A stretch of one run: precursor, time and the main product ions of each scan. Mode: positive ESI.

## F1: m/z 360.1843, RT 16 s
333.2376 5
285.8505 6
216.9822 7
207.9265 8
190.9915 6
164.0759 21
163.0749 100
163.0333 6
149.0941 8
149.0587 10
123.0792 7
106.0345 15
105.0930 6
105.0332 84

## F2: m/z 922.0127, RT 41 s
922.0103 100
904.7946 4
809.3347 3
677.9637 5
645.0026 4
643.9587 6
622.0352 12
607.8757 3
602.0571 3
582.7675 3
453.9784 3
295.9922 3
245.9158 3
217.0800 4

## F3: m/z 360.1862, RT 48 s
331.0062 11
328.8176 6
276.9865 5
265.0573 6
260.9630 6
251.9994 6
246.9129 6
164.0772 15
163.0744 80
160.9121 6
105.0326 100

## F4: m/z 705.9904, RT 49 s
689.9932 16
685.9982 11
667.9973 12
644.0210 23
622.0325 9
603.0140 10
602.0241 100
582.0204 23
540.0162 10
520.0106 6
519.0113 6
515.9899 7
455.9955 6
396.0459 5

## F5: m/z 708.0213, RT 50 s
708.0141 69
705.9826 45
690.9953 10
690.0023 25
688.0067 11
686.0078 10
670.0062 10
668.9978 6
622.0271 12
603.0247 15
602.0240 100
582.0178 23
562.0178 6
540.0026 13

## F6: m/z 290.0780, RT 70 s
237.0262 19
219.0175 57
200.0441 100
191.0401 76
189.0067 20
182.0317 26
177.0075 39
170.0335 35
161.0288 20
158.9946 22
155.0289 42
152.0212 33
127.0379 23
125.0180 18

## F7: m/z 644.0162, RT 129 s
642.1434 36
610.1667 42
602.0103 100
531.7762 54
520.0218 43
484.4850 38
473.7936 38
468.8094 47
403.1369 39
380.9873 37
337.1127 36
208.9569 34
149.0183 48

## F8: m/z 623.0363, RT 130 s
623.0333 100
558.0195 24
541.0107 10
540.0089 74
477.9920 29
475.9999 15
457.9856 5
455.9915 13
415.9746 11
413.9808 10
393.9725 19
351.9655 5
331.9583 8
289.9467 6

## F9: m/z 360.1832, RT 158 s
331.2219 7
326.9012 6
313.2257 5
297.2052 7
219.1122 7
210.9490 5
192.9969 10
164.0805 5
163.0757 72
149.0607 29
106.0362 6
105.0328 100

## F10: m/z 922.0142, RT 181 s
922.0066 100
808.5671 5
789.9940 10
779.5124 4
681.9963 4
473.3821 5
469.3461 4
321.0817 4
301.1427 6

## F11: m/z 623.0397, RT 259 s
623.0311 100
558.0162 32
541.0078 10
540.0082 81
477.9904 31
475.9939 20
455.9871 16
415.9765 13
413.9792 11
393.9713 20
353.9568 4
351.9635 8
331.9541 11
291.9426 5

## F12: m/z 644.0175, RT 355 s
644.0146 100
604.0332 4
602.0266 9
551.2023 4
499.9615 3
484.4696 4
456.7816 4
149.0590 11
106.0358 4

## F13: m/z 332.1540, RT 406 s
316.9488 2
312.9646 2
304.9230 3
298.8665 2
288.1044 3
158.1057 2
150.0612 20
149.0600 100
148.9002 4
105.0332 22
104.8784 2

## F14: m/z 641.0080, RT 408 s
596.7075 61
582.0107 75
579.7823 67
495.9701 65
365.1398 100
326.0173 93

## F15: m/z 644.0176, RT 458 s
623.0195 100
587.8796 86
582.6476 90
573.7565 92
565.8054 90
440.7240 92
438.9047 86
302.9079 92
262.0163 84

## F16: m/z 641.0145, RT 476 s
638.3420 39
631.0792 27
602.0289 100
582.8302 41
578.3844 23
502.8268 25
491.1427 22
470.2578 24
454.9123 29
423.8329 22
399.1284 26
324.9203 24
255.0165 26
143.0660 23

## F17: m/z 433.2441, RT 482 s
433.2478 33
389.1798 14
388.1914 43
387.1920 100
373.1783 13
344.6978 14
267.1637 13
249.1603 25
239.1433 13
222.1496 70
193.1353 13
149.0571 24
140.0676 11
103.1212 14

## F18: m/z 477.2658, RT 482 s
477.2635 100
433.2152 11
432.2057 91
430.1859 9
418.1913 7
414.1932 8
386.1956 5
294.1685 21
293.1757 4
281.1017 10
276.1615 4
266.1756 8
255.0377 4
187.0710 4

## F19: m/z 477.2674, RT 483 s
477.2638 99
433.2096 34
432.2045 100
386.1984 10
312.1708 8
295.1811 12
294.1702 35
276.1604 14
251.0930 9
249.0800 9
237.1120 8
219.0997 8
173.0583 15
115.0410 9

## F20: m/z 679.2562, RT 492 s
676.2272 6
622.0266 11
542.0579 6
456.1543 7
440.0987 6
432.0798 6
408.1314 6
366.1430 10
365.1365 100
338.1027 10
337.1105 26
203.0854 6
155.0784 7
109.0657 6

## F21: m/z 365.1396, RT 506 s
361.8758 7
301.1108 9
243.1022 10
223.0984 7
211.0390 6
184.0596 7
168.0728 14
167.0702 100
153.0890 7
152.0474 8
151.0738 6
141.0222 7
137.0580 13
110.9741 6

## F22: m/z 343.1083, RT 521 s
341.1949 5
323.1830 5
217.1004 6
182.0541 10
181.0482 100
163.0772 16
142.0304 6
140.0447 7
138.0607 4
137.0588 47
131.0463 9
122.0346 9
105.0685 5
105.0323 36

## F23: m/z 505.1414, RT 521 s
505.1385 100
365.0928 5
355.0957 5
315.1251 5
307.0988 5
293.0965 6
251.1086 6
221.0479 5
193.1588 8
181.0500 6
174.0711 5
162.0273 8
140.0646 6
135.1135 6

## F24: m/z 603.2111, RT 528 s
603.2035 100
441.1561 19
440.1417 7
425.1118 5
338.1120 10
337.1093 4
319.1139 8
255.0987 5
255.0734 4
217.0916 10
185.0418 4
181.0493 4
167.0793 5
137.0512 4

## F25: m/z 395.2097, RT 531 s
393.2220 100
393.1825 92
376.0385 44
273.0453 44
247.0800 54
238.1099 36
218.1008 40
203.0300 39
181.0528 46
167.0583 39
161.0594 38
159.1253 42
159.0855 38
147.0420 38

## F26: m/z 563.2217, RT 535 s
302.0745 3
301.0720 14
286.1334 11
285.1302 100
283.1497 3

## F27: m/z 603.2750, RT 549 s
433.1782 8
417.1620 2
416.1672 20
415.1645 100
413.1626 4
281.0894 10
265.0808 3
264.0839 9
263.0804 95
246.0718 4
245.0684 29
228.0588 2
227.0564 15

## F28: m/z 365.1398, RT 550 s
365.1377 91
363.2129 19
349.2028 40
347.1815 21
347.1445 17
309.1665 23
251.1279 100
233.0824 17
223.1206 14
187.1121 26
167.0770 20
145.9590 16
137.0970 14
133.1004 21

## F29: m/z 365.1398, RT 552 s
365.1351 79
363.1818 41
349.1997 100
347.1726 26
309.1678 27
307.1485 24
291.1605 37
273.1464 25
251.1254 48
231.1570 29
213.1517 32
171.9630 23
167.0676 32
99.0844 26

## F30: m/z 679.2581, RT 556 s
677.3038 9
456.1334 12
411.2170 12
367.2032 11
367.1407 13
366.1324 15
365.2119 12
365.1371 100
339.1197 10
338.1048 10
337.1140 35
337.0797 10
323.0758 9
150.0640 9

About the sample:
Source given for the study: Colostethus panamansis
Acquired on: maXis
Extract: ethyl acetate
Setting: ventral skin
Medium: R2A broth
Data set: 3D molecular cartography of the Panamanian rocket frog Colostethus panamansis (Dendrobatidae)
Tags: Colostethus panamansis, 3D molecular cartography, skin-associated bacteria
